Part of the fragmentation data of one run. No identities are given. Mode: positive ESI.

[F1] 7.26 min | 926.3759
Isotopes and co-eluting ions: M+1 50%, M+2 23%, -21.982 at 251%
mass/charge:
61.0694 70.0632 78.9074 87.1047 228.0867 270.7231 273.1216 292.9219 349.4199 350.1821 635.2670 847.4556 923.4998 926.3762
RelativeIntensity:
3 3 3 3 3 3 3 3 3 3 8 49 5 100

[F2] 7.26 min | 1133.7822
mass/charge:
272.1725 297.1730 371.1771 470.2404 488.2593 497.2783 568.3268 569.3391 699.3989 926.3762 926.5645 962.4939 1131.3362 1131.6387
RelativeIntensity:
100 13 13 33 13 20 33 20 13 33 13 13 20 13

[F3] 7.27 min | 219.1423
mass/charge:
56.0535 58.0694 78.9873 82.0695 84.0856 85.0640 98.9832 110.0614 116.0409 128.0845 130.0531 133.1485 146.0622 171.2020
RelativeIntensity:
18 9 8 9 100 9 18 9 8 18 18 9 9 9

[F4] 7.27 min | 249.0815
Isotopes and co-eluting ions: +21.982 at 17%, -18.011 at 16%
mass/charge:
69.0342 70.0314 72.0832 73.0866 74.0291 84.0843 88.0397 97.0437 116.0364 124.0389 126.0252 134.0501 143.0495 150.0207
RelativeIntensity:
11 39 28 40 11 11 100 17 17 28 22 34 17 17

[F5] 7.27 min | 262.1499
mass/charge:
56.0514 60.0806 70.0667 71.0749 84.0818 86.0989 88.0423 98.9888 130.0980 142.0344 147.1155 158.9581 166.9607 184.9709
RelativeIntensity:
4 6 4 4 70 24 4 7 4 4 4 7 7 100

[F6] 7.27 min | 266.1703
mass/charge:
40.0260 43.0185 45.0335 57.0342 59.0502 63.9290 70.0632 74.0570 84.0843 104.1109 136.0655 138.0926 182.0809 184.9748
RelativeIntensity:
25 25 25 25 25 25 25 25 50 50 100 50 50 75

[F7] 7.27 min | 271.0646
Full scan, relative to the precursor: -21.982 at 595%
mass/charge:
43.0425 70.0667 71.0181 72.0844 86.0598 110.0717 111.0677 122.0746 123.0594 131.8495 134.0647 136.0261 150.0585 152.0743
RelativeIntensity:
33 33 67 33 33 67 33 67 100 33 67 33 67 67

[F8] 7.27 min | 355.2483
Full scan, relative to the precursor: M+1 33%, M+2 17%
mass/charge:
46.0664 58.0319 68.0463 70.0679 74.0860 82.0109 84.0818 99.0490 110.0746 116.8553 138.0233 140.0732 163.0469 204.0420
RelativeIntensity:
4 4 4 9 4 4 100 4 9 4 4 4 9 27

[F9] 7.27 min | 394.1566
mass/charge:
72.0868 74.0267 84.0805 85.0329 86.0963 88.0410 97.0299 98.9902 112.0890 113.0642 115.0921 134.0484 147.0814 244.1533
RelativeIntensity:
7 22 7 15 15 22 7 7 7 7 7 100 15 15

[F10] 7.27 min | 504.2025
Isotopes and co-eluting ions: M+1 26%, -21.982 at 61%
mass/charge:
70.0691 84.0431 94.9823 102.0690 113.0657 116.0697 129.1045 136.0671 229.1235 276.1679 358.1481 389.1540 487.1574 504.1967
RelativeIntensity:
6 6 6 6 6 6 6 19 13 13 19 13 13 100

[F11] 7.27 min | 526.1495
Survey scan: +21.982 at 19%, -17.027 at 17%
mass/charge:
70.0667 136.0671 211.0205 231.0506 235.0260 265.0462 277.0374 289.0980 297.0808 305.0276 380.0809 397.1178 451.1083 504.2094
RelativeIntensity:
25 50 100 50 75 50 50 50 50 100 50 75 75 50

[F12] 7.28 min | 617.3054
mass/charge:
112.0578 123.9153 148.0169 181.8155 211.0307 216.9017 221.0547 226.1148 263.8212 305.0374 306.1331 373.2132 380.0672 617.3093
RelativeIntensity:
20 20 20 20 20 20 20 20 20 40 20 40 60 100

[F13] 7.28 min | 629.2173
mass/charge:
41.9859 72.0844 236.9431 265.2384 305.0030 306.0864 342.1626 346.1725 368.0321 369.0357 373.2322 407.2158 466.9820 629.2101
RelativeIntensity:
7 7 7 7 21 14 7 7 7 14 14 7 14 100

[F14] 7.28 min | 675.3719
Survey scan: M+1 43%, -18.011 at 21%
mass/charge:
145.0381 202.2213 320.7548 353.1126 371.0254 400.2129 441.4152 443.1826 495.3026 526.9025 529.7484 613.1611 629.2312 631.3694
RelativeIntensity:
50 50 50 50 50 50 43 43 50 50 50 50 100 50

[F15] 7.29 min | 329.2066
mass/charge:
70.0668 98.9876 112.0892 114.1069 116.0744 127.0910 130.1015 155.0876 158.1002 175.1229 215.1216 255.1537 312.1827 329.2070
RelativeIntensity:
100 9 9 13 14 56 8 20 14 60 18 21 12 44

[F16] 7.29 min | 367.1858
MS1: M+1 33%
mass/charge:
70.0704 114.1054 116.0714 127.0942 128.0752 130.0983 140.0851 152.0590 155.0911 175.1266 176.1454 215.1195 255.1537 329.2019
RelativeIntensity:
60 40 40 60 40 40 40 40 60 60 80 60 80 100

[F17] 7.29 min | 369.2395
mass/charge:
60.0459 70.0692 98.0627 102.0749 112.0580 115.0893 116.0714 121.0784 134.0308 136.0657 182.0869 213.1391 254.1736 369.2389
RelativeIntensity:
20 40 20 20 100 40 20 40 20 20 40 40 60 100

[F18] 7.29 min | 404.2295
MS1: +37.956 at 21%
mass/charge:
70.0668 83.0593 84.0471 97.0328 102.0564 129.1079 130.0854 147.1209 240.1125 248.9688 254.1646 258.1549 386.2188 387.1971
RelativeIntensity:
67 67 67 33 33 100 67 67 100 67 67 100 100 100

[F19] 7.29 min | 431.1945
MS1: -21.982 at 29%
mass/charge:
70.0715 95.0907 99.0072 102.0536 127.0894 129.0488 130.0454 147.1140 169.1033 194.1108 199.1160 205.0896 292.0860 316.1284
RelativeIntensity:
50 50 50 50 100 50 50 100 100 100 100 100 100 100

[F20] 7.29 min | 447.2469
mass/charge:
41.9360 57.0693 70.0680 71.0881 85.1018 112.0550 129.1047 136.0461 147.1140 149.0259 155.9780 266.9606 429.2386 430.2234
RelativeIntensity:
20 40 20 40 40 100 40 20 20 60 20 40 40 40

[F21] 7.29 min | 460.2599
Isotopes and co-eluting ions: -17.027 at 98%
mass/charge:
70.0668 125.0429 126.8472 129.1047 129.9973 154.1824 155.0369 157.1016 170.0605 184.0759 185.0955 258.1413 332.2074 447.2668
RelativeIntensity:
100 33 33 100 33 33 33 67 33 67 67 67 67 67

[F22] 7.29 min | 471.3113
mass/charge:
72.0798 123.0160 129.1031 136.0625 208.0690 225.0936 257.0902 273.1244 291.1308 309.1335 325.2386 332.2407 372.2290 435.1814
RelativeIntensity:
100 16 32 32 48 80 32 32 48 32 32 32 32 48

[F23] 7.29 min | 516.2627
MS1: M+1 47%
mass/charge:
41.0146 67.0198 70.0715 72.0810 85.9088 98.0126 99.0561 123.0565 136.0690 175.1248 272.1822 291.1212 348.0871 471.2992
RelativeIntensity:
13 13 13 13 13 13 13 13 26 26 100 26 26 26

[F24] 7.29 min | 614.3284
mass/charge:
87.9726 112.0521 142.8868 157.8935 178.0437 181.0605 231.0489 262.7477 324.0788 355.0781 356.1011 409.1075 411.2450 485.1472
RelativeIntensity:
20 40 20 20 20 20 40 40 40 40 80 40 100 40

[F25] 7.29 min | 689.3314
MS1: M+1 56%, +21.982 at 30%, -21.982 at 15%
mass/charge:
83.9068 94.0370 100.9463 102.0621 147.1908 163.9835 192.9475 223.9270 227.0588 262.1602 283.9720 343.9593 374.1620 433.1140
RelativeIntensity:
33 33 33 33 33 33 33 33 33 33 33 33 100 67

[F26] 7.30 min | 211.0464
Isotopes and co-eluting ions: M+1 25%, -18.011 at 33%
mass/charge:
46.9799 51.0364 59.0491 60.0512 70.0691 81.0402 82.0669 111.1078 113.0912 120.0844 124.1125 127.9351 164.0157 193.1425
RelativeIntensity:
29 29 100 33 33 33 33 33 33 33 33 33 33 33

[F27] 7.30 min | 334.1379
mass/charge:
76.0427 84.0483 85.0355 102.0563 113.0613 123.0579 124.0389 130.0548 136.0688 137.0690 141.0697 147.0883 167.0425 188.0611
RelativeIntensity:
67 67 33 67 33 67 33 100 33 67 100 67 67 67

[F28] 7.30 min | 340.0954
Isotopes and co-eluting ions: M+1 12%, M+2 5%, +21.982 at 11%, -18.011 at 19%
mass/charge:
76.0415 84.0470 85.0407 113.0404 130.0564 131.0520 136.0705 155.0892 181.0640 182.0772 193.0351 199.0800 211.0512 256.1016
RelativeIntensity:
13 21 24 16 29 100 8 27 41 7 18 33 7 11

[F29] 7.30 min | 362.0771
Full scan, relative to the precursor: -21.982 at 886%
mass/charge:
84.0844 85.0459 113.0464 125.0066 130.0516 131.0504 136.0688 145.0670 152.0328 167.0515 181.0678 195.0809 221.0674 296.0935
RelativeIntensity:
21 32 21 21 32 53 21 21 42 32 32 66 42 100

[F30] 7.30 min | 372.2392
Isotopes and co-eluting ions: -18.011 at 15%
mass/charge:
46.0683 70.0656 97.0313 101.0634 116.0728 126.0584 129.1045 130.0468 133.0918 147.0832 163.0416 226.1657 244.1402 372.2366
RelativeIntensity:
75 50 50 25 50 25 50 25 25 50 50 50 100 75

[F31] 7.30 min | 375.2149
mass/charge:
58.9984 60.0850 70.0667 80.9201 84.0470 86.1015 130.0901 189.1632 203.1598 255.0142 260.1794 330.1583 357.2153 358.1828
RelativeIntensity:
20 20 40 20 40 40 100 60 40 40 80 40 40 60

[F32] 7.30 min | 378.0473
mass/charge:
70.0667 74.0606 92.0482 101.1101 102.0548 122.0731 136.0672 166.0794 179.1196 184.0814 236.8199 239.0419 312.0731 375.2333
RelativeIntensity:
50 50 25 25 50 100 75 100 50 50 50 50 50 100

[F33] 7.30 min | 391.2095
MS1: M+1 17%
mass/charge:
60.0469 70.0656 88.0411 95.0618 115.0907 130.0676 140.0849 149.0292 167.0425 227.1199 244.1512 262.1576 287.1444 391.2112
RelativeIntensity:
8 16 8 8 8 8 8 52 8 48 12 70 23 100

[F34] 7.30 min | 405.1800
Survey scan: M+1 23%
mass/charge:
84.0470 97.0285 102.0563 128.0782 129.0662 130.0468 148.0580 149.0378 158.1017 209.1079 213.0937 241.0931 262.1553 387.2270
RelativeIntensity:
67 33 67 67 100 67 67 33 33 67 67 67 67 67

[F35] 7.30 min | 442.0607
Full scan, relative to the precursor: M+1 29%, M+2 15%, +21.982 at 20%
mass/charge:
46.0674 70.0667 97.0313 127.0386 141.1014 147.0695 152.0640 189.1110 190.0824 200.9244 226.0854 235.2157 262.1371 424.1723
RelativeIntensity:
2 2 23 2 2 2 100 2 2 2 5 5 7 5

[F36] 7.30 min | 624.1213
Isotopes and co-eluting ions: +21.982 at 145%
mass/charge:
72.0892 97.0299 106.8664 112.0489 125.9779 152.0588 173.8603 189.9720 221.0882 253.1481 257.1371 295.1173 364.0797 398.2222
RelativeIntensity:
4 9 4 4 9 100 4 4 4 4 4 9 82 9

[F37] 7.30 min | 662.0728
mass/charge:
73.0446 104.0550 118.9030 124.0624 152.0727 215.0141 226.2671 248.8421 322.0802 364.0823 402.0257 500.0149 564.0865 662.0714
RelativeIntensity:
10 10 10 10 10 10 10 10 20 20 29 100 20 29

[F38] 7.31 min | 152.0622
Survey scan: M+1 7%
mass/charge:
40.9452 55.0312 59.0480 77.0434 95.0589 106.0716 107.0799 108.0887 109.0566 110.0377 124.0795 134.0647 135.0330 148.9930
RelativeIntensity:
11 25 12 25 12 50 50 37 12 100 12 37 78 12

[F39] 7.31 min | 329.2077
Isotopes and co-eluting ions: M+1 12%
mass/charge:
60.0555 70.0667 98.9846 112.0890 114.1067 116.0757 127.0907 155.0855 158.0963 175.1244 215.1252 255.1576 312.1746 329.2036
RelativeIntensity:
11 100 15 13 19 18 71 30 30 100 24 26 14 69

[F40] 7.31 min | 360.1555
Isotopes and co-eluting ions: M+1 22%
mass/charge:
70.0667 84.0547 109.0302 116.0726 127.0891 134.0484 158.0963 175.1262 199.1155 215.1149 227.1175 245.0895 255.1531 329.2113
RelativeIntensity:
100 3 3 3 5 5 5 7 31 5 5 9 5 9

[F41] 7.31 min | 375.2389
mass/charge:
97.0298 130.0867 135.0313 152.0621 358.1851 375.2384
RelativeIntensity:
3 3 7 100 3 11

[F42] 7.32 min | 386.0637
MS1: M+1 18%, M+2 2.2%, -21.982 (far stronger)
mass/charge:
84.0701 85.1042 92.0131 110.0834 112.0548 117.0848 119.0133 120.9684 136.0638 152.0587 174.0436 235.0108 306.0912 375.2357
RelativeIntensity:
3 3 3 3 3 3 42 47 6 6 100 9 6 12

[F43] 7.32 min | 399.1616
mass/charge:
56.0513 61.0145 69.0388 70.0620 72.0832 74.0642 97.0284 100.0810 102.0590 120.9684 136.0654 174.0399 250.1004 298.1038
RelativeIntensity:
4 3 3 3 4 3 39 4 37 4 48 4 100 6

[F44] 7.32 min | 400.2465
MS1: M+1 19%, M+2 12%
mass/charge:
70.0714 72.0820 97.0312 102.0576 110.0761 127.0907 136.0654 137.0623 155.0820 196.9539 250.1027 251.1060 286.1638 329.2087
RelativeIntensity:
25 25 42 34 25 46 78 42 25 25 67 100 34 89

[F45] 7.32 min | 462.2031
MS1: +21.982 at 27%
mass/charge:
84.0469 101.0718 134.0451 147.0745 205.0952 212.1099 213.0873 230.1243 240.1075 258.1227 287.9806 311.1524 341.0299 444.1830
RelativeIntensity:
44 44 44 44 100 58 44 89 73 58 58 58 73 85

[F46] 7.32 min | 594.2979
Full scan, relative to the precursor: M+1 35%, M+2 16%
mass/charge:
48.9380 72.0796 86.0989 129.0709 159.1140 175.1244 181.0676 188.9968 205.0871 276.1701 364.0847 405.2668 479.2764 594.2935
RelativeIntensity:
8 8 8 8 8 15 8 15 8 15 15 15 23 100

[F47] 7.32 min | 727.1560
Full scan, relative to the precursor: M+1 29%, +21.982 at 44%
mass/charge:
55.9462 79.9067 84.0946 129.1108 144.1779 152.0639 174.0344 182.0030 182.9637 185.1716 189.1147 364.0820 594.2832 687.7878
RelativeIntensity:
4 4 4 4 4 57 4 4 4 4 4 100 14 7

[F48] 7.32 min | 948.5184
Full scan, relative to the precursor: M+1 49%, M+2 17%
mass/charge:
86.8634 95.8636 152.0639 255.8674 279.9454 300.2405 364.0820 381.1472 386.0522 387.4590 726.8728 727.3541 926.8204 948.5137
RelativeIntensity:
1 1 1 2 1 1 3 1 1 1 2 2 2 100

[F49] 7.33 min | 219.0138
mass/charge:
48.0523 48.9833 51.0164 61.0442 65.0396 82.0683 84.0471 88.0345 98.9819 103.9820 111.0456 116.9451 121.0335 139.0424
RelativeIntensity:
50 100 50 50 100 50 100 50 50 50 50 50 100 100

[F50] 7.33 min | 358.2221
mass/charge:
70.0680 83.0874 84.0857 86.0925 88.0411 98.0640 99.0644 101.9158 123.0596 129.1062 143.0362 243.1094 249.2525 341.1135
RelativeIntensity:
75 25 75 25 25 25 25 25 100 50 50 50 50 50

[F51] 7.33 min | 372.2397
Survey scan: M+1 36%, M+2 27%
mass/charge:
46.0674 57.0724 70.0644 71.0584 84.0857 123.0596 129.1078 147.0849 216.9040 226.1616 244.1425 275.1742 341.1109 372.2368
RelativeIntensity:
16 16 47 31 31 47 100 31 31 47 78 31 47 31

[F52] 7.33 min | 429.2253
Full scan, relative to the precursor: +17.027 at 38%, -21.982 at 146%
mass/charge:
70.0644 72.0582 84.0935 101.0691 112.0520 113.0494 113.9132 122.0700 129.1078 136.0673 137.0642 156.0639 349.0997 412.2085
RelativeIntensity:
25 25 25 25 25 25 25 50 50 75 100 50 50 50

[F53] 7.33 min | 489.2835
mass/charge:
86.0977 112.0520 116.0713 120.9500 129.1094 130.8414 142.9959 166.0976 173.0922 226.0876 264.0498 347.2116 360.0686 471.2500
RelativeIntensity:
15 15 15 15 61 15 15 15 15 30 100 30 45 45

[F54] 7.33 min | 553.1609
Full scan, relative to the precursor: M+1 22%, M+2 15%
mass/charge:
99.0560 112.0490 204.0322 211.0288 235.0370 264.0567 305.0377 355.0911 362.0741 380.0730 453.1527 455.1114 455.3003 553.1555
RelativeIntensity:
12 12 12 12 12 12 30 12 12 12 12 24 12 100

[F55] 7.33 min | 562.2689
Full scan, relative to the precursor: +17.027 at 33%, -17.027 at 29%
mass/charge:
70.0668 105.8750 156.0832 177.0230 190.0457 204.0904 211.0268 258.9524 262.1259 268.1810 455.1024 518.2834 553.1688 562.2759
RelativeIntensity:
40 20 20 20 20 20 20 20 20 40 40 60 40 100

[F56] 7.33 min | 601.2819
mass/charge:
72.0809 78.8701 105.0178 126.0600 187.0719 195.1164 206.0345 213.1225 292.1794 310.1917 311.0462 398.2393 407.2559 504.3045
RelativeIntensity:
40 20 20 20 20 40 20 20 20 40 20 40 100 60

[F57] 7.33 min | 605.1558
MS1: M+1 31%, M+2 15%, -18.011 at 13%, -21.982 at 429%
mass/charge:
56.9769 168.8073 180.0934 226.0918 230.8651 266.0816 332.0457 362.0634 407.2474 476.1102 543.1235 587.1589 601.2868 605.1526
RelativeIntensity:
3 3 5 3 3 8 5 5 5 28 5 5 5 100

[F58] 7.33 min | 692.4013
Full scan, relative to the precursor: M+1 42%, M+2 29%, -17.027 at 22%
mass/charge:
44.0524 70.0668 102.8985 136.0427 152.9127 173.1310 195.1183 259.7173 271.0679 476.1164 569.0712 605.1561 605.3048 692.3926
RelativeIntensity:
4 4 4 4 4 4 4 4 4 8 8 21 8 100

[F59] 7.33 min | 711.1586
mass/charge:
136.0673 152.0589 169.9083 170.0640 210.8288 212.1348 258.1682 272.1310 347.0467 347.1802 348.0921 364.0771 451.0520 692.4036
RelativeIntensity:
25 12 12 12 25 12 12 12 12 12 100 12 25 90

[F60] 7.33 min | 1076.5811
mass/charge:
40.0127 90.0089 99.9420 132.1306 156.0533 201.0999 226.1320 290.1578 298.8618 342.1161 444.2666 445.2535 711.4296 923.5431
RelativeIntensity:
33 33 33 33 33 67 33 33 33 33 100 67 67 67

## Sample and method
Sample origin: Homo sapiens
Instrument: ABI Sciex 6600 TripleTOF
Sample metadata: strain: MCF-7; genotype: YEATS6 knockdown; material: breast cancer cells; chromatography: Reversed phase; ACQUITY UPLC BEH Amide (100 x 2.1mm,1.7um); sample source: MCF-7 cell
Dataset: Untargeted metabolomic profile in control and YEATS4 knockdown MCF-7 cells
